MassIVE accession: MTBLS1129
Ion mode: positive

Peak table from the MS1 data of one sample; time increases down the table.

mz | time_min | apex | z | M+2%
192.064 | 1.85 | 7.3e3 | - | -
299.154 | 1.86 | 2.0e4 | 1 | -
351.166 | 1.86 | 4.0e3 | 2 | -
668.031 | 1.87 | 1.3e4 | - | -
334.518 | 1.87 | 8.4e3 | - | -
268.107 | 1.87 | 4.6e3 | - | -
383.012 | 1.87 | 4.4e3 | - | -
375.554 | 1.87 | 4.2e3 | 2 | -
355.038 | 1.87 | 1.9e4 | 2 | -
653.110 | 1.87 | 1.8e4 | - | -
112.050 | 1.87 | 1.5e4 | - | -
136.062 | 1.87 | 1.5e4 | - | -
338.049 | 1.87 | 6.6e3 | 2 | -
278.071 | 1.87 | 6.4e3 | 2 | -
388.010 | 1.87 | 6.2e3 | 2 | -
397.013 | 1.87 | 5.0e3 | 2 | -
652.063 | 1.87 | 4.9e3 | - | -
375.550 | 1.87 | 4.3e3 | 2 | -
330.058 | 1.87 | 3.9e3 | - | -
263.354 | 1.87 | 3.2e3 | 3 | -
367.562 | 1.87 | 2.8e3 | 2 | -
478.108 | 1.87 | 2.6e3 | - | -
675.089 | 1.87 | 2.5e3 | - | -
691.063 | 1.88 | 5.2e3 | - | -
268.103 | 1.88 | 4.5e3 | - | -
518.056 | 1.88 | 4.2e3 | 1 | -
252.110 | 1.88 | 3.4e3 | - | -
363.033 | 1.88 | 3.3e3 | 2 | -
324.060 | 1.88 | 2.9e3 | - | -
124.086 | 1.88 | 2.6e3 | - | -
420.078 | 1.88 | 2.5e3 | - | -
574.130 | 1.88 | 2.4e3 | - | -
354.030 | 1.88 | 1.8e4 | 2 | -
153.039 | 1.88 | 7.9e3 | - | -
335.057 | 1.88 | 6.4e3 | 2 | -
556.005 | 1.88 | 5.2e3 | - | -
307.062 | 1.88 | 4.5e3 | - | -
405.008 | 1.88 | 2.9e3 | 2 | -
396.006 | 1.88 | 2.8e3 | 2 | -
479.580 | 1.89 | 1.7e4 | 2 | -
498.553 | 1.89 | 8.8e3 | 2 | -
517.531 | 1.89 | 4.0e3 | - | -
464.078 | 1.89 | 3.7e3 | - | -
247.167 | 1.89 | 3.2e3 | - | -
490.572 | 1.89 | 2.9e3 | 2 | -
517.525 | 1.89 | 3.5e3 | - | -
487.576 | 1.89 | 3.4e3 | 2 | -
707.051 | 1.89 | 3.1e3 | - | -
310.176 | 1.90 | 1.0e4 | 1 | -
254.161 | 1.90 | 3.7e3 | - | -
468.064 | 1.90 | 3.1e3 | - | -
487.039 | 1.90 | 3.8e3 | - | -
654.096 | 1.91 | 1.2e4 | 1 | -
131.049 | 1.91 | 9.9e3 | - | -
204.034 | 1.91 | 9.6e3 | - | -
572.137 | 1.91 | 9.3e3 | - | -
453.064 | 1.91 | 7.7e3 | - | -
245.061 | 1.91 | 6.1e3 | - | -
534.193 | 1.91 | 4.3e3 | - | -
233.552 | 1.91 | 4.1e3 | - | -
210.051 | 1.91 | 3.8e3 | - | -
346.527 | 1.91 | 3.2e3 | - | -
692.043 | 1.91 | 3.2e3 | - | -
107.048 | 1.91 | 2.9e3 | - | -
393.027 | 1.91 | 2.8e3 | - | -
174.014 | 1.91 | 2.7e3 | - | -
377.051 | 1.91 | 2.6e3 | - | -
102.046 | 1.91 | 1.5e4 | - | -
267.029 | 1.91 | 1.4e4 | - | -
91.054 | 1.91 | 1.4e4 | 1 | -
333.992 | 1.91 | 1.3e4 | - | -
119.072 | 1.91 | 1.2e4 | - | -
302.000 | 1.91 | 9.1e3 | - | -
234.059 | 1.91 | 8.7e3 | 1 | -
188.068 | 1.91 | 8.6e3 | - | -
93.070 | 1.91 | 8.5e3 | - | -
77.038 | 1.91 | 7.2e3 | - | -
272.021 | 1.91 | 4.2e3 | - | -
352.000 | 1.91 | 4.1e3 | 1 | -
117.057 | 1.91 | 3.9e3 | - | -
388.085 | 1.91 | 3.7e3 | - | -
339.068 | 1.91 | 3.6e3 | - | -
467.078 | 1.91 | 2.9e3 | - | -
385.084 | 1.91 | 2.3e3 | - | -
222.043 | 1.91 | 2.3e3 | - | -
588.066 | 1.92 | 3.7e3 | - | -
281.113 | 1.92 | 3.0e3 | - | -
447.593 | 1.92 | 3.0e3 | - | -
550.117 | 1.92 | 1.1e4 | 1 | -
439.596 | 1.92 | 7.2e3 | - | -
294.536 | 1.92 | 4.6e3 | - | -
491.586 | 1.92 | 4.1e3 | - | -
266.073 | 1.92 | 4.1e3 | - | -
510.558 | 1.92 | 2.5e3 | - | -
573.142 | 1.93 | 1.9e4 | 1 | -
589.138 | 1.93 | 1.9e4 | 1 | -
314.047 | 1.93 | 6.6e3 | - | -
476.037 | 1.93 | 5.4e3 | - | -
447.056 | 1.93 | 4.2e3 | - | -
458.569 | 1.93 | 3.9e3 | - | -
438.088 | 1.93 | 3.0e3 | - | -
592.610 | 1.93 | 2.3e3 | 2 | -
306.050 | 1.93 | 1.5e4 | 2 | -
462.100 | 1.93 | 1.1e4 | - | -
315.054 | 1.93 | 4.8e3 | - | -
287.076 | 1.93 | 4.2e3 | 2 | -
428.083 | 1.93 | 2.6e3 | 2 | -
617.203 | 1.94 | 1.1e4 | 1 | -
298.114 | 1.94 | 9.9e3 | - | -
440.091 | 1.94 | 6.2e3 | 2 | -
357.250 | 1.94 | 3.4e3 | - | -
244.165 | 1.94 | 4.2e3 | - | -
459.065 | 1.94 | 3.8e3 | 1 | -
329.203 | 1.94 | 2.3e3 | - | -
308.688 | 1.95 | 3.5e3 | 2 | -
467.060 | 1.95 | 2.6e3 | - | -
440.967 | 1.95 | 2.5e3 | - | -
459.599 | 1.96 | 5.8e3 | 2 | -
401.214 | 1.96 | 4.7e3 | - | -
478.576 | 1.96 | 4.1e3 | - | -
262.083 | 1.96 | 6.9e3 | - | -
480.257 | 1.96 | 4.2e3 | - | -
258.133 | 1.96 | 3.2e3 | - | -
297.139 | 1.97 | 6.3e3 | - | -
451.601 | 1.97 | 3.4e3 | - | -
447.551 | 1.97 | 3.1e3 | - | -
182.985 | 1.97 | 2.9e3 | - | -
412.247 | 1.97 | 2.5e3 | - | -
856.141 | 1.97 | 2.4e3 | - | -
295.162 | 1.97 | 6.0e3 | 2 | -
342.166 | 1.97 | 4.9e3 | - | -
264.095 | 1.97 | 3.8e3 | - | -
346.962 | 1.97 | 2.9e3 | - | -
146.029 | 1.97 | 2.4e3 | - | -
574.128 | 1.98 | 1.3e4 | 1 | -
306.543 | 1.98 | 5.6e3 | - | -
195.961 | 1.98 | 3.2e3 | - | -
299.082 | 1.98 | 3.1e3 | - | -
612.075 | 1.98 | 2.4e3 | - | -
510.213 | 1.98 | 2.3e3 | - | -
305.087 | 1.98 | 1.2e4 | 1 | -
236.073 | 1.98 | 5.8e3 | - | -
204.045 | 1.98 | 2.8e3 | - | -
321.057 | 1.98 | 2.4e3 | - | -
315.546 | 1.98 | 2.3e3 | - | -
534.215 | 1.99 | 6.2e3 | 2 | -
265.080 | 1.99 | 5.0e3 | - | -
328.695 | 1.99 | 4.4e3 | - | -
282.119 | 1.99 | 4.2e3 | - | -
452.094 | 1.99 | 2.6e3 | - | -
368.721 | 1.99 | 2.5e3 | 2 | -
523.722 | 1.99 | 2.4e3 | - | -
545.206 | 1.99 | 2.3e3 | - | -
523.227 | 1.99 | 4.7e3 | - | -
436.254 | 1.99 | 2.8e3 | - | -
364.874 | 2.01 | 5.1e3 | - | -
198.941 | 2.02 | 1.2e4 | - | -
318.879 | 2.02 | 9.3e3 | - | -
280.099 | 2.02 | 9.1e3 | - | -
88.022 | 2.02 | 6.8e3 | - | -
77.039 | 2.02 | 6.7e3 | - | -
231.907 | 2.02 | 6.4e3 | - | -
100.113 | 2.02 | 5.7e3 | - | -
368.845 | 2.02 | 5.3e3 | - | -
216.951 | 2.02 | 3.3e3 | - | -
185.022 | 2.02 | 1.3e4 | - | -
217.104 | 2.02 | 9.6e3 | - | -
241.995 | 2.03 | 2.6e3 | - | -
290.944 | 2.04 | 1.0e4 | - | -
370.729 | 2.04 | 3.8e3 | 2 | -
381.720 | 2.04 | 3.4e3 | 2 | -
315.676 | 2.04 | 4.7e3 | 2 | -
326.144 | 2.04 | 3.5e3 | - | -
271.913 | 2.04 | 3.1e3 | - | -
446.199 | 2.04 | 2.8e3 | 2 | -
308.956 | 2.04 | 2.4e3 | - | -
337.199 | 2.05 | 3.5e3 | 2 | -
258.130 | 2.05 | 2.9e3 | - | -
438.744 | 2.06 | 3.0e3 | - | -
201.123 | 2.06 | 2.3e3 | - | -
247.128 | 2.06 | 6.4e3 | - | -
255.598 | 2.06 | 4.7e3 | - | -
137.045 | 2.06 | 3.3e3 | - | -
358.692 | 2.07 | 3.9e3 | 2 | -
295.126 | 2.08 | 6.5e3 | 1 | -
395.905 | 2.08 | 4.6e3 | 3 | -
468.744 | 2.08 | 4.4e3 | 2 | -
457.752 | 2.08 | 2.5e3 | 2 | -
271.916 | 2.09 | 3.4e3 | - | -
396.236 | 2.09 | 3.3e3 | - | -
282.903 | 2.09 | 2.6e3 | - | -
318.164 | 2.09 | 2.4e3 | - | -
427.141 | 2.09 | 9.2e3 | 1 | -
469.726 | 2.09 | 3.1e3 | 2 | -
405.158 | 2.09 | 2.6e3 | 1 | -
308.955 | 2.09 | 2.3e3 | - | -
218.974 | 2.10 | 2.9e3 | - | -
302.193 | 2.10 | 2.8e3 | - | -
433.226 | 2.10 | 2.4e3 | - | -
195.121 | 2.11 | 1.2e4 | - | -
